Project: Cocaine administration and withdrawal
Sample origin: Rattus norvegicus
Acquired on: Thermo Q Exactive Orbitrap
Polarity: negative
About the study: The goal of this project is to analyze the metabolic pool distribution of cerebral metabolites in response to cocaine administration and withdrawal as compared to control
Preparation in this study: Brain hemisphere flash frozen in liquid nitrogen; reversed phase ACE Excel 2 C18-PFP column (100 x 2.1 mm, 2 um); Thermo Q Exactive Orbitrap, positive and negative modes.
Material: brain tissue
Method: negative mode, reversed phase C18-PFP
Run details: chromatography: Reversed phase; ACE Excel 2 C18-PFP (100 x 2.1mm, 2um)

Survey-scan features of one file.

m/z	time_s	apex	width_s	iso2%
928.3	329	3.2e4	6	-
415.1	329	3.2e4	1	-
715.6	329	2.4e4	2	-
392.5	329	2.3e4	5	-
855.5	329	2.0e4	3	-
978.5	329	1.8e4	1	-
940.3	329	1.8e4	7	-
185.1	329	1.8e4	3	-
707.7	329	1.6e4	1	-
341.3	329	1.6e4	2	-
367.3	329	1.6e4	3	-
920.6	329	1.3e4	5	-
761.5	330	3.2e4	7	-
621.4	330	2.2e4	2	-
301.3	330	2.0e4	2	-
316.1	330	1.9e4	2	-
377.1	330	1.7e4	3	-
894.8	330	1.4e4	5	-
547.3	330	9.6e3	2	-
340.3	330	9.5e3	4	-
601.4	330	6.7e3	2	-
745.5	330	5.6e3	5	-
383.2	330	2.2e4	4	-
556.1	330	2.0e4	2	-
299.3	330	1.5e4	3	-
879.3	330	1.4e4	4	-
975.5	330	1.0e4	2	-
795.4	330	9.0e3	3	-
515.5	330	8.2e3	4	-
967.0	330	8.1e3	4	-
785.9	330	7.2e3	4	-
710.7	330	7.1e3	2	-
189.1	330	6.8e3	2	-
903.2	331	3.4e4	8	-
850.4	331	2.8e4	4	-
958.8	331	2.2e4	8	-
951.6	331	1.6e4	10	-
924.3	331	1.4e4	2	-
812.4	331	1.3e4	5	-
183.1	331	1.1e4	7	-
